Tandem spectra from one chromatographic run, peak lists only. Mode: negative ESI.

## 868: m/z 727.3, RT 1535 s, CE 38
281.4(5)
476.8(3)
517.0(3)
519.9(3)
567.4(5)
587.5(3)
603.1(4)
622.8(3)
633.3(10)
646.9(8)
655.4(3)
680.5(100)
681.5(30)
682.2(23)
683.2(17)
687.0(9)
689.0(4)
695.3(4)
707.0(18)
708.2(13)
709.3(6)
718.5(5)

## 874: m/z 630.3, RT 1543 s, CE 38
400.4(17)
411.0(21)
483.2(35)
486.4(23)
502.9(17)
506.5(33)
550.1(24)
567.1(24)
567.9(37)
570.7(22)
584.2(100)
586.0(41)
589.1(26)
593.7(21)
600.4(29)
609.0(20)
610.4(41)
611.1(66)
612.5(42)
613.3(17)
614.9(23)
621.0(31)

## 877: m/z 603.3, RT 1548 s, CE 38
567.3(100)

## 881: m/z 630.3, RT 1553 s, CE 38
326.7(23)
369.9(18)
402.8(17)
498.2(14)
499.6(19)
509.2(31)
516.2(19)
526.3(22)
535.9(16)
551.3(13)
568.2(18)
570.1(30)
584.4(82)
586.0(100)
586.9(29)
591.0(35)
594.2(28)
601.6(18)
609.9(51)
610.9(58)
612.1(93)
613.1(35)

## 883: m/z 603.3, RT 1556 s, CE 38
567.3(100)

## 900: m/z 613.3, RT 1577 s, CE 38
567.3(100)

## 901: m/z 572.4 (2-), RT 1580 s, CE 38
330.9(22)
429.0(21)
449.1(27)
462.8(16)
471.3(18)
480.0(17)
484.3(35)
485.3(20)
487.2(16)
489.0(17)
502.9(24)
511.8(44)
513.1(29)
529.1(54)
530.2(55)
531.9(78)
532.9(58)
550.9(18)
551.9(59)
553.0(100)
554.1(44)
555.4(58)

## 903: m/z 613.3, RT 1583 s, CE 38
567.3(100)

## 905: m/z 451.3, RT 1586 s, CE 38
405.2(100)

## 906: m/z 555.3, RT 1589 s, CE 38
509.2(100)

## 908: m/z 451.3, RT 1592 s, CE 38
405.3(100)

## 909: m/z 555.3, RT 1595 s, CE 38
509.2(100)

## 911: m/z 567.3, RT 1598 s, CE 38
243.2(3)
405.2(100)

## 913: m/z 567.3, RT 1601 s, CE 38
243.2(3)
405.2(100)

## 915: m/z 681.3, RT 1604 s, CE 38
567.2(4)
613.2(4)
620.8(2)
634.5(12)
635.2(100)
640.9(3)
663.2(2)

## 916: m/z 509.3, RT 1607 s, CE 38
161.0(10)
178.5(3)
179.1(17)
347.2(100)
488.9(3)

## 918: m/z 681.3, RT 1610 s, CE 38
613.0(6)
635.0(100)
660.9(3)

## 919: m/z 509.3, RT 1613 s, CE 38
161.0(11)
179.0(20)
347.2(100)
489.0(3)

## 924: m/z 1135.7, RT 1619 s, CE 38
405.2(2)
567.3(100)

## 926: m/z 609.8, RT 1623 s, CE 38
381.0(28)
523.2(27)
525.5(29)
539.7(31)
546.1(34)
549.2(100)
550.0(47)
563.2(77)
565.2(30)
567.3(73)
568.9(55)
570.0(48)
574.2(38)
577.7(32)
578.5(35)
580.9(35)
588.7(72)
589.9(80)
592.3(56)
593.3(65)
600.5(37)
609.5(49)

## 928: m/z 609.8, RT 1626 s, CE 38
356.3(21)
442.5(19)
450.9(25)
486.1(32)
494.2(43)
520.1(22)
545.0(29)
549.0(81)
549.8(46)
563.4(84)
566.1(74)
567.0(34)
573.3(46)
574.2(63)
579.8(57)
580.7(20)
586.8(20)
589.1(93)
590.1(73)
591.0(100)
592.4(27)
593.3(26)

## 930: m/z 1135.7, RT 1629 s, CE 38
567.3(100)

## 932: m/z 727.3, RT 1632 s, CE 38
499.2(16)
531.1(20)
540.9(21)
567.3(28)
569.7(15)
583.9(16)
603.0(13)
611.5(15)
612.7(30)
622.2(26)
633.1(33)
667.1(37)
680.8(15)
682.2(100)
683.2(54)
687.1(29)
696.6(22)
697.6(15)
704.5(26)
707.1(97)
708.1(23)
709.0(16)

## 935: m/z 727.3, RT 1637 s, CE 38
281.1(16)
495.1(13)
496.8(13)
547.9(29)
567.8(16)
568.4(25)
569.4(18)
611.4(14)
613.1(13)
633.5(32)
642.1(13)
647.2(13)
674.0(13)
680.8(32)
682.1(86)
683.2(100)
683.9(42)
687.1(36)
690.6(25)
707.0(87)
708.1(34)
709.0(28)

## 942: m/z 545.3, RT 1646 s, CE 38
501.2(2)
504.9(3)
509.3(100)
524.9(6)

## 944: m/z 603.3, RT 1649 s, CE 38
567.3(100)

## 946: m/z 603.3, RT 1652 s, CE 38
567.3(100)

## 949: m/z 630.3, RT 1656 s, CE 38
242.8(20)
335.1(18)
417.1(14)
485.9(30)
487.0(16)
502.9(18)
525.8(14)
531.0(24)
549.7(32)
550.7(15)
570.1(22)
584.0(28)
586.0(15)
587.2(33)
590.0(41)
591.0(15)
594.3(45)
600.0(26)
610.0(55)
610.9(35)
612.2(100)
613.3(40)

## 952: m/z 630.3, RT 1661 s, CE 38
325.2(30)
418.7(18)
483.3(32)
510.0(19)
541.6(20)
546.4(29)
548.2(41)
550.1(21)
551.1(16)
554.6(20)
562.8(25)
567.3(30)
570.1(26)
584.2(29)
586.6(32)
589.9(35)
594.3(34)
599.5(22)
609.0(44)
610.3(37)
611.1(100)
612.5(93)

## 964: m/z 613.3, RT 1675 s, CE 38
567.3(100)

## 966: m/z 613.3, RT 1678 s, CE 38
567.3(100)

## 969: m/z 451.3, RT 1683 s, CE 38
405.2(100)

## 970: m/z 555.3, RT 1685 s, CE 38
509.2(100)

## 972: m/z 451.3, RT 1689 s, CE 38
405.2(100)

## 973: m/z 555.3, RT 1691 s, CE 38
509.2(100)

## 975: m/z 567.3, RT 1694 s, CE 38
243.2(3)
405.2(100)

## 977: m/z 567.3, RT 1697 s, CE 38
243.2(3)
405.2(100)

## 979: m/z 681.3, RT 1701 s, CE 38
567.2(4)
613.1(5)
634.4(9)
635.2(100)
660.9(4)

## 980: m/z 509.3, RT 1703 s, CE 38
161.0(12)
179.1(18)
347.2(100)
488.9(3)

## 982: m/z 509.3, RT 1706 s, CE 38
161.1(8)
179.0(19)
323.2(2)
347.1(100)
489.0(4)

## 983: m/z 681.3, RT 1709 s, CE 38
613.1(7)
634.5(7)
635.2(100)
661.1(5)

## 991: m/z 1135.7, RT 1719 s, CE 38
567.3(100)
891.1(2)

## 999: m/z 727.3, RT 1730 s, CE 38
558.2(15)
562.8(22)
567.4(34)
603.1(17)
627.9(16)
633.3(44)
667.0(54)
671.5(19)
674.0(16)
680.7(36)
681.3(46)
682.1(66)
683.1(51)
684.1(40)
686.7(25)
690.4(15)
696.0(15)
704.2(27)
705.8(24)
707.0(100)
708.2(36)
709.0(20)

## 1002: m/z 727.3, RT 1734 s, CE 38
498.8(20)
567.0(15)
613.3(29)
620.1(22)
624.8(21)
627.0(20)
633.2(55)
636.1(20)
643.0(23)
644.1(15)
659.4(14)
667.0(38)
668.0(17)
680.7(17)
682.1(100)
683.2(92)
684.3(24)
686.8(34)
687.9(16)
706.8(45)
708.9(28)
712.5(21)

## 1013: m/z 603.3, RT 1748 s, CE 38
567.3(100)

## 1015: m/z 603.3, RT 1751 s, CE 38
567.3(100)

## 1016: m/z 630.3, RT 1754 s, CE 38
240.9(20)
349.2(16)
461.0(19)
466.1(29)
482.4(23)
483.4(17)
494.3(20)
567.0(16)
570.3(15)
584.3(24)
586.1(66)
587.1(18)
589.3(24)
590.8(22)
593.3(19)
594.1(50)
596.2(28)
610.1(80)
611.0(85)
612.2(100)
613.1(32)
615.4(25)

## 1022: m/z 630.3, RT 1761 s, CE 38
360.1(28)
455.2(17)
459.9(25)
466.0(18)
511.2(21)
516.1(60)
525.2(28)
543.3(24)
544.3(25)
553.3(22)
562.4(22)
572.1(21)
584.2(27)
585.8(32)
586.8(41)
588.6(20)
590.9(24)
594.3(53)
601.2(22)
609.9(70)
611.0(100)
612.3(40)

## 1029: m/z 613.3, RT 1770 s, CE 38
567.2(100)

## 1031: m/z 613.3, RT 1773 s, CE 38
567.3(100)

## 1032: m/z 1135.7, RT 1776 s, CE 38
405.4(5)
567.3(100)
568.3(65)
1031.3(3)
1116.2(3)
1119.3(3)

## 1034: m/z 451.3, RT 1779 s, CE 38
405.2(100)

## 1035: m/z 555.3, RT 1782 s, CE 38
509.2(100)

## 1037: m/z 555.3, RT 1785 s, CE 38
509.2(100)

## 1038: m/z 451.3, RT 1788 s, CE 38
405.2(100)

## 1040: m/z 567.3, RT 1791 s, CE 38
243.1(3)
405.2(100)

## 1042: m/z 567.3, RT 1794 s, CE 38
243.2(3)
405.2(100)

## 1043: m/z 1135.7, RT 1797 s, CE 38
405.3(3)
567.4(100)
1114.5(2)

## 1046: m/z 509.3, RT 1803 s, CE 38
161.0(10)
178.9(19)
323.0(3)
347.2(100)
489.0(5)

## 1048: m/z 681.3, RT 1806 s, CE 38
557.0(2)
567.2(6)
613.0(10)
621.2(2)
634.6(29)
635.2(100)
641.0(5)
660.9(5)
672.8(2)

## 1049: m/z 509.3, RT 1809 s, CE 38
161.1(11)
179.0(21)
323.1(3)
347.2(100)
488.9(3)

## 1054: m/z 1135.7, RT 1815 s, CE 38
567.3(100)
903.6(2)

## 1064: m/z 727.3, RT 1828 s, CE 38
559.1(10)
583.0(11)
584.1(10)
602.7(12)
612.7(10)
620.5(10)
621.2(16)
633.3(32)
648.0(11)
665.0(11)
667.0(20)
680.8(16)
681.6(16)
682.2(47)
683.1(62)
686.8(17)
690.6(21)
706.9(100)
707.7(12)
708.6(24)
709.3(17)
711.7(10)

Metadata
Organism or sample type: Homo sapiens
Mass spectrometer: Thermo LTQ XL
Treatment: delipidation
Genotype: wild type
Method: reversed phase C18, LC-MS/MS, Thermo LTQ XL
Material: LAT1-4F2hc complex purified from HEK cells
Sample: chromatography: Reversed phase; Thermo Acclaim PepMap 100 C18 (150 x 0.007 mm, 3um, 100A)
Project: LAT1-4F2hc Lipidomics
Repository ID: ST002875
